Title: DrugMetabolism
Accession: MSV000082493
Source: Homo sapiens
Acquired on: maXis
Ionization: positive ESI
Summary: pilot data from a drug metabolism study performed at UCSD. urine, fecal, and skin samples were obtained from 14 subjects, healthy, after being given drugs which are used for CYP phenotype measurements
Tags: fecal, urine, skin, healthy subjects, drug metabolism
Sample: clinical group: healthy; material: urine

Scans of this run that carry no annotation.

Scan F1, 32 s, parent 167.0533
short [0-10%] at m/z 121.0480	125.9806	140.0607	144.9939	151.0743	151.0965.
medium [10-30%] at m/z 84.9521	102.9667	150.0225.
tall [30-100%] at m/z 167.0557.

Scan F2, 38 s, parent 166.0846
short [0-10%] at m/z 121.0807	131.0465	149.0577.
tall [30-100%] at m/z 120.0771	166.0841.

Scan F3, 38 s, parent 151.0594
short [0-10%] at m/z 105.0263	128.0213	128.9830	132.0925	133.0550.
medium [10-30%] at m/z 139.0011	141.0129.
tall [30-100%] at m/z 151.0596.

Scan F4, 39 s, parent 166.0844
short [0-10%] at m/z 121.0808	149.0573.
tall [30-100%] at m/z 120.0769	166.0841.

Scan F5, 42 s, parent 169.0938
short [0-10%] at m/z 128.9445	147.0505	148.0183	150.9713	151.0012	151.0282	151.0936	167.0441.
medium [10-30%] at m/z 152.0756.
tall [30-100%] at m/z 169.0942.

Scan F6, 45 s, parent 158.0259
short [0-10%] at m/z 97.0605	98.1188	105.9469	106.9855	112.0224	113.9700	135.9400	139.0652	140.0638	142.9795	146.9582	148.0296.
medium [10-30%] at m/z 124.9981.
tall [30-100%] at m/z 158.0252.

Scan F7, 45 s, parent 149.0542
short [0-10%] at m/z 121.9610	122.0124	137.0156.
medium [10-30%] at m/z 110.0085	131.9994.
tall [30-100%] at m/z 149.0578.

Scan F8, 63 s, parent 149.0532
tall [30-100%] at m/z 102.9655	105.0309	105.9560.

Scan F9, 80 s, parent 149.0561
short [0-10%] at m/z 105.0269.
tall [30-100%] at m/z 149.0567.

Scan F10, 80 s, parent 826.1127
short [0-10%] at m/z 144.0819	457.9804	508.8600	520.7309	526.9402	624.0362	644.0037	645.0050	713.2231	728.5599.
medium [10-30%] at m/z 188.0673	205.0968	623.0391.
tall [30-100%] at m/z 622.0272.

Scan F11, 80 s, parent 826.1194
short [0-10%] at m/z 206.0993	337.2170	367.0616	438.9566	477.0242	558.0038	590.7041	705.9811	786.9268	800.8802.
medium [10-30%] at m/z 188.0715	623.0305.
tall [30-100%] at m/z 205.0932	622.0298.

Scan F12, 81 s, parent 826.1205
short [0-10%] at m/z 159.0938	161.0406	206.1141	413.9415	456.9739	477.9872	556.9260	619.3461	624.0245	644.0222.
medium [10-30%] at m/z 188.0693	205.1004	623.0355.
tall [30-100%] at m/z 622.0267.

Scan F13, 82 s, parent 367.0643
short [0-10%] at m/z 140.0323	164.9139	167.9819	244.1025	264.8949	290.8920	298.9278	302.9192	303.9056	336.9217.
medium [10-30%] at m/z 127.8797	199.0211	257.0345.
tall [30-100%] at m/z 365.1384.

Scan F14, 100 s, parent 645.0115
medium [10-30%] at m/z 257.9376	269.9837	304.9092	330.8515	346.9997	362.8285	436.7863	444.8133	460.7632	486.7086	587.1173	622.0108	641.0120.
tall [30-100%] at m/z 645.0166.

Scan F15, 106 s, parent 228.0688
short [0-10%] at m/z 105.0265	141.9510	159.9648	163.9379	168.0593	180.0627	181.0697	183.9497	186.9570	204.9690	215.2121.
medium [10-30%] at m/z 150.0488	198.0754.
tall [30-100%] at m/z 228.0669.

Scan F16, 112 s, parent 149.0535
tall [30-100%] at m/z 105.0262	107.0797	120.0713	135.0197	146.0067.

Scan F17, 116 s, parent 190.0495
short [0-10%] at m/z 144.0452	145.0431	162.0790	165.9845	167.9665	172.0424.
medium [10-30%] at m/z 162.0500.
tall [30-100%] at m/z 190.0467.

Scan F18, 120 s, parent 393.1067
short [0-10%] at m/z 150.0893	178.0594	203.0506	215.0844	216.0865	221.0590	357.1974	360.0132	376.2122.
medium [10-30%] at m/z 214.0491	309.1809	339.1978	391.1222.
tall [30-100%] at m/z 202.0459.

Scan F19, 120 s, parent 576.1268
short [0-10%] at m/z 174.0202	180.0661	210.0527	236.0222	237.0240	328.1064	345.1139	371.0882	417.0903.
medium [10-30%] at m/z 254.0339	398.0783	416.0840.
tall [30-100%] at m/z 397.0687	415.0827.

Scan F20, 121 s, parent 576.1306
short [0-10%] at m/z 180.0613	218.0165	228.0461	254.0327	255.0371	358.0611	371.0911	398.0776	399.1208	417.0854.
medium [10-30%] at m/z 236.0202	397.0718	416.0836.
tall [30-100%] at m/z 415.0800.

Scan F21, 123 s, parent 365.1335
short [0-10%] at m/z 129.0388	145.0938	160.9569	174.0892	182.0577	186.1237	202.9886	243.1007	286.1153	327.0951	353.1131.
medium [10-30%] at m/z 206.1203	322.2096.
tall [30-100%] at m/z 365.1327.

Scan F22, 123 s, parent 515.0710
short [0-10%] at m/z 149.0597	253.0449	268.1071	348.0691	394.0528	436.3611	481.2628.
medium [10-30%] at m/z 363.0974	437.1202	515.0690.
tall [30-100%] at m/z 282.1265	283.1303	435.1165	436.1207.

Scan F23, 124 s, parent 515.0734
short [0-10%] at m/z 202.0473	314.1008	337.9516	348.0675	394.0548	395.0503	438.1120	508.9907.
medium [10-30%] at m/z 268.1092	283.1252	436.1351	437.1114.
tall [30-100%] at m/z 282.1226	435.1198.

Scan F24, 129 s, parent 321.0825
medium [10-30%] at m/z 101.0115	103.0347	124.0182	149.0636	159.0279	233.0713	241.0460	257.1487	275.9280	279.0826	285.1010	285.1241.
tall [30-100%] at m/z 113.0187	298.1157.

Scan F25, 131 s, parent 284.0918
medium [10-30%] at m/z 123.0496	185.0233	203.0309	218.0470	226.0689	259.0749	262.0402	278.0833.
tall [30-100%] at m/z 91.0504	130.0475	147.0741	225.0702	277.0842	284.0914.

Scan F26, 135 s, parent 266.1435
medium [10-30%] at m/z 136.0740	248.0653.
tall [30-100%] at m/z 85.0199	151.1003	152.0324	169.0568	187.9264	190.9615	207.0659	209.0632	211.0975	213.9781	248.0906	262.9839.

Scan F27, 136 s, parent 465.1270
short [0-10%] at m/z 122.0899	151.0971	224.1174	252.1000	300.1326	314.1470	315.1458	320.9388	345.1138.
medium [10-30%] at m/z 299.1267.
tall [30-100%] at m/z 298.1193	313.1448	344.1059	465.1252.

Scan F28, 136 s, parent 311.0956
short [0-10%] at m/z 84.0377	88.0323	165.9881	166.0167	183.0396	235.0202	262.9917	281.0060	282.0054	288.0488	298.1237.
medium [10-30%] at m/z 182.0422.
tall [30-100%] at m/z 130.0474	181.0421.

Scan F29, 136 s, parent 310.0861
short [0-10%] at m/z 88.0353	131.0494	182.0433	183.0389	281.0004.
medium [10-30%] at m/z 130.0465	310.0869.
tall [30-100%] at m/z 181.0412.

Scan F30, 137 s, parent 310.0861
short [0-10%] at m/z 84.0391	88.0332	182.0437	183.0394.
medium [10-30%] at m/z 130.0467	310.0847.
tall [30-100%] at m/z 181.0414.
